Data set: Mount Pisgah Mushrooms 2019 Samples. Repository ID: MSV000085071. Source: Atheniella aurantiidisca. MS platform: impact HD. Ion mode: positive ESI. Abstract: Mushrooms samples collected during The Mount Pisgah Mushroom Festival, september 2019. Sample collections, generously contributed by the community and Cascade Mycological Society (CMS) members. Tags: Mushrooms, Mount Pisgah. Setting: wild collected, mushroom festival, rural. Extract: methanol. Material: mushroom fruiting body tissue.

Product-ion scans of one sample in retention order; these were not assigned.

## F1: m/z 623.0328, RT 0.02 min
623.031; 100%
540.004; 79%
477.983; 34%
558.015; 24%
475.990; 21%
393.963; 17%
455.983; 13%
331.943; 10%
413.969; 10%
415.967; 8%
541.003; 7%
351.951; 7%
289.929; 6%
457.979; 4%

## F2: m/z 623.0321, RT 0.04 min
623.031; 100%
540.003; 83%
477.985; 31%
558.015; 28%
393.963; 18%
455.982; 18%
475.990; 14%
331.945; 9%
413.971; 9%
541.006; 8%
415.967; 8%
289.931; 7%
457.981; 5%

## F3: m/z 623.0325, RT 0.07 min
623.031; 100%
540.003; 89%
477.986; 34%
558.014; 26%
393.962; 20%
475.988; 15%
455.983; 14%
415.966; 12%
413.971; 11%
541.006; 9%
331.943; 8%
351.948; 6%
289.933; 5%
353.948; 5%
395.960; 5%
457.977; 5%
329.948; 4%

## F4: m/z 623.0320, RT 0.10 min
623.032; 100%
540.003; 84%
477.985; 32%
558.014; 27%
475.989; 20%
455.983; 17%
393.962; 17%
413.971; 13%
415.966; 11%
331.942; 9%
541.007; 8%
351.952; 6%
457.977; 5%
373.957; 4%
478.987; 4%

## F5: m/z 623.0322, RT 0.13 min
623.031; 100%
540.004; 80%
477.986; 25%
558.015; 23%
393.964; 16%
475.988; 15%
455.983; 14%
415.965; 10%
541.004; 8%
413.969; 7%
351.948; 7%
331.942; 6%
457.978; 5%

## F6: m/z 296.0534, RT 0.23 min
104.078; 100%
86.065; 24%
236.975; 21%
161.972; 20%
296.054; 7%
105.083; 5%
117.978; 5%
212.832; 4%

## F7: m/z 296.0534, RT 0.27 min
104.078; 100%
161.972; 29%
236.976; 27%
86.066; 21%
296.054; 8%
94.899; 8%
117.978; 7%
136.036; 6%
212.833; 6%

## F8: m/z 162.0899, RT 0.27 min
162.090; 100%
102.063; 61%
103.010; 47%
84.998; 33%
70.031; 10%
84.050; 6%
144.078; 4%
104.013; 4%
84.010; 3%
144.039; 3%

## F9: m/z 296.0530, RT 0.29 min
104.077; 100%
161.973; 26%
86.065; 26%
236.976; 24%
136.036; 21%
117.978; 11%
296.052; 7%
193.089; 6%
120.053; 6%
239.099; 5%
105.081; 4%

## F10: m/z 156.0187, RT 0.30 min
110.043; 100%
83.028; 48%
93.014; 36%
82.021; 16%
81.013; 15%
95.030; 8%
111.045; 8%

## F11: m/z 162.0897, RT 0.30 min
162.089; 100%
102.062; 93%
103.009; 67%
84.997; 55%
120.055; 11%
84.013; 10%
84.050; 9%
70.031; 8%
85.033; 7%
98.030; 5%
101.030; 5%
95.019; 4%

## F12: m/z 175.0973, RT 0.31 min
70.031; 100%
130.072; 24%
116.043; 11%
158.069; 4%
175.097; 4%

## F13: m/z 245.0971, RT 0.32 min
70.031; 100%
112.023; 14%
245.097; 12%
118.059; 10%
84.049; 6%
84.013; 5%
130.071; 5%
148.035; 5%
142.062; 4%

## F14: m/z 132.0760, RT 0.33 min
86.065; 100%
70.031; 26%
103.026; 17%
84.013; 15%
84.048; 13%
69.032; 4%

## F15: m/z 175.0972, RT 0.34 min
70.031; 100%
130.072; 27%
116.042; 11%
175.096; 8%
158.069; 6%
98.029; 5%
71.015; 4%
112.057; 4%

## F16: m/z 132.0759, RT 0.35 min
86.065; 100%
70.031; 32%
69.035; 12%
103.025; 11%
77.006; 8%
102.062; 8%
84.011; 7%

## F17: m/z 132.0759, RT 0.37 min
86.065; 100%
69.035; 14%
70.031; 13%
84.013; 11%
103.026; 10%
87.067; 7%

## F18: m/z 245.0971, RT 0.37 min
70.031; 100%
113.006; 23%
86.065; 18%
84.013; 16%
245.098; 15%
132.076; 14%
84.997; 11%
120.053; 11%
112.023; 10%
84.048; 8%
116.043; 8%
118.059; 7%
128.043; 6%
200.110; 6%
136.038; 6%
148.036; 6%
130.023; 5%
72.047; 5%
166.066; 4%

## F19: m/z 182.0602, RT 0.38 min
91.023; 100%
119.022; 62%
136.050; 59%
123.017; 46%
95.019; 41%
107.020; 17%
118.038; 8%
147.019; 7%
77.006; 7%
92.027; 6%
105.016; 5%
137.053; 4%
120.025; 4%

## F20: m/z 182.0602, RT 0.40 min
91.023; 100%
119.022; 64%
136.050; 57%
95.019; 44%
123.017; 42%
107.020; 16%
118.037; 7%
77.006; 7%
147.020; 7%
92.027; 6%
105.016; 6%
120.025; 5%
137.054; 4%

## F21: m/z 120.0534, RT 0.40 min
103.025; 100%
77.006; 43%
91.023; 32%
105.017; 26%
95.018; 22%
104.027; 13%
120.054; 13%
118.038; 9%
102.017; 5%
92.026; 4%

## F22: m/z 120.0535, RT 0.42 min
103.025; 100%
91.023; 48%
77.006; 41%
105.016; 29%
95.019; 21%
120.053; 15%
104.028; 13%
118.037; 9%
102.017; 7%

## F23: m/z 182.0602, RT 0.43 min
91.023; 100%
136.050; 60%
119.022; 52%
123.017; 44%
95.019; 41%
107.021; 19%
147.020; 8%
77.007; 7%
105.015; 7%
109.036; 7%
118.038; 6%
137.054; 5%
123.041; 5%
120.024; 4%

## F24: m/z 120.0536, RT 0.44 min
103.025; 100%
77.006; 53%
91.023; 40%
105.016; 33%
95.019; 24%
120.053; 19%
104.028; 16%
118.037; 12%
102.016; 9%
78.008; 6%
92.025; 6%
106.019; 5%

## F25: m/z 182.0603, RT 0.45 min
91.023; 100%
136.051; 68%
119.022; 64%
123.017; 39%
95.019; 33%
105.016; 12%
118.038; 11%
107.020; 11%
123.042; 10%
77.006; 10%
147.020; 9%
120.053; 8%
122.034; 8%
182.061; 6%
149.046; 6%
92.028; 5%
70.033; 5%
150.031; 5%
120.023; 5%
137.054; 5%
121.048; 4%
167.059; 4%
141.042; 4%

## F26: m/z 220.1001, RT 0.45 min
130.039; 100%
132.018; 79%
158.036; 74%
157.054; 39%
84.997; 37%
162.031; 26%
159.042; 22%
120.054; 20%
124.048; 20%
134.035; 18%
175.065; 18%
160.052; 15%
97.994; 13%
95.019; 11%
84.048; 10%
131.042; 10%
185.062; 9%
133.024; 9%
146.036; 8%
145.051; 8%
186.069; 8%
142.061; 8%
86.065; 7%
202.087; 7%
184.077; 7%
106.038; 6%
103.025; 5%
113.032; 5%
104.021; 5%
186.038; 5%
107.025; 5%
90.024; 5%
176.084; 5%
115.027; 5%
108.039; 5%
144.077; 4%

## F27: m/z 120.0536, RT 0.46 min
103.025; 100%
77.006; 50%
91.023; 41%
105.016; 34%
104.029; 16%
95.019; 13%
118.037; 12%
120.054; 12%
102.016; 10%
65.004; 6%
106.020; 5%

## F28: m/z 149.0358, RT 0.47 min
103.025; 100%
84.013; 40%
105.016; 36%
77.006; 31%
95.019; 29%
79.021; 20%
91.023; 17%
84.050; 16%
120.053; 13%
121.997; 8%
78.009; 7%
104.032; 7%
102.020; 7%
107.030; 5%
105.040; 5%
130.034; 4%
129.025; 4%

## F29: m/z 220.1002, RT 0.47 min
130.039; 100%
158.036; 63%
132.018; 59%
124.049; 34%
84.996; 32%
162.032; 32%
157.051; 31%
134.034; 20%
90.024; 20%
120.052; 18%
186.067; 17%
145.053; 15%
159.043; 13%
175.063; 12%
131.040; 12%
176.085; 11%
96.050; 11%
133.025; 10%
108.039; 10%
158.072; 10%
97.994; 10%
185.061; 9%
103.025; 9%
184.075; 8%
146.037; 8%
132.052; 8%
104.020; 7%
72.011; 7%
119.047; 7%
142.060; 7%
77.005; 6%
143.045; 6%
95.027; 6%
115.026; 5%
160.065; 5%
186.035; 5%

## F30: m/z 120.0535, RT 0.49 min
103.025; 100%
77.005; 53%
91.023; 37%
105.016; 27%
95.018; 20%
104.028; 18%
120.053; 17%
118.037; 9%
102.017; 9%
92.027; 6%

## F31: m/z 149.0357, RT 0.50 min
103.024; 100%
77.006; 50%
84.013; 40%
79.022; 33%
84.048; 20%
95.019; 19%
105.015; 19%
91.022; 12%
120.054; 11%
104.028; 11%
93.039; 8%
85.015; 7%
106.020; 6%
133.026; 5%
107.020; 4%

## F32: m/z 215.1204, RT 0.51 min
116.043; 100%
70.031; 49%
72.047; 43%
121.049; 21%
145.051; 18%
98.031; 16%
84.048; 14%
138.080; 14%
156.115; 14%
182.070; 13%
86.064; 13%
197.016; 12%
179.005; 11%
144.053; 11%
81.039; 10%
156.073; 10%
164.014; 8%
195.055; 8%
80.999; 8%
107.021; 8%
96.049; 8%
107.057; 8%
213.060; 7%
84.998; 7%
142.039; 7%
95.055; 7%
84.012; 7%
91.023; 7%
158.035; 7%
158.058; 7%
110.037; 7%
167.071; 7%
112.082; 6%
199.051; 6%
181.039; 6%
132.077; 6%

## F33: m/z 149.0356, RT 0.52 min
103.025; 100%
77.005; 60%
105.016; 31%
95.019; 29%
84.012; 25%
79.022; 19%
91.024; 17%
84.049; 12%
120.052; 10%
93.038; 9%
85.053; 7%
131.024; 5%
102.016; 5%
136.061; 5%
107.020; 4%

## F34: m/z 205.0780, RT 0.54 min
146.036; 100%
118.037; 94%
144.056; 42%
143.048; 42%
132.055; 25%
142.040; 20%
115.027; 19%
170.037; 17%
130.039; 16%
159.068; 14%
188.050; 13%
117.032; 11%
147.038; 7%
91.023; 6%
119.041; 5%

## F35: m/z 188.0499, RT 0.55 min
118.037; 100%
143.048; 65%
115.026; 33%
146.035; 31%
142.040; 24%
144.055; 22%
91.023; 20%
117.030; 15%
170.037; 11%
116.031; 8%
155.036; 5%
119.040; 4%

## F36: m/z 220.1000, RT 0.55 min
124.049; 100%
158.038; 63%
130.040; 54%
132.018; 50%
186.069; 40%
97.995; 34%
142.062; 33%
157.051; 30%
120.055; 29%
185.061; 26%
158.072; 24%
90.024; 24%
108.040; 23%
95.019; 21%
119.044; 21%
184.075; 21%
202.087; 21%
145.052; 20%
105.041; 19%
86.065; 17%
107.029; 16%
132.076; 16%
79.021; 13%
103.024; 12%
176.085; 12%
113.030; 12%
131.044; 12%
103.045; 11%
83.017; 10%
112.084; 10%
118.035; 10%
147.068; 9%
67.020; 9%
175.065; 9%
117.036; 9%
172.109; 9%

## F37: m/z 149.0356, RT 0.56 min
103.025; 100%
77.005; 52%
105.015; 37%
84.013; 29%
91.023; 17%
79.021; 13%
93.039; 12%
95.018; 11%
107.020; 10%
104.031; 10%
105.039; 6%
102.019; 6%
106.017; 5%
84.048; 5%
121.036; 5%
78.013; 5%

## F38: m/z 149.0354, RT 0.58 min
103.025; 100%
77.006; 43%
95.019; 31%
91.023; 31%
84.013; 29%
105.015; 28%
79.022; 11%
84.048; 11%
120.052; 6%
104.029; 5%
78.010; 5%
118.035; 4%
93.038; 4%

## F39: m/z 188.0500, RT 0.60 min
118.038; 100%
143.048; 67%
115.026; 36%
146.036; 28%
142.040; 22%
144.055; 21%
91.023; 20%
117.030; 18%
116.032; 9%
170.039; 7%
119.041; 7%

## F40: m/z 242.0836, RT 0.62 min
84.997; 100%
84.048; 19%
120.052; 18%
105.042; 15%
242.081; 15%
70.030; 12%
110.043; 9%
144.076; 9%
132.057; 8%
164.010; 8%
126.031; 8%
100.048; 7%
171.044; 7%
149.072; 6%
176.085; 6%
116.041; 6%
184.074; 6%
169.038; 6%
240.132; 6%
109.036; 6%
95.016; 5%
107.020; 5%
113.031; 5%
141.079; 5%
182.023; 5%
205.081; 5%
83.017; 5%
136.048; 5%
128.039; 5%
150.065; 5%
160.054; 5%
185.057; 5%
222.052; 5%
154.060; 5%
86.066; 5%
91.023; 5%
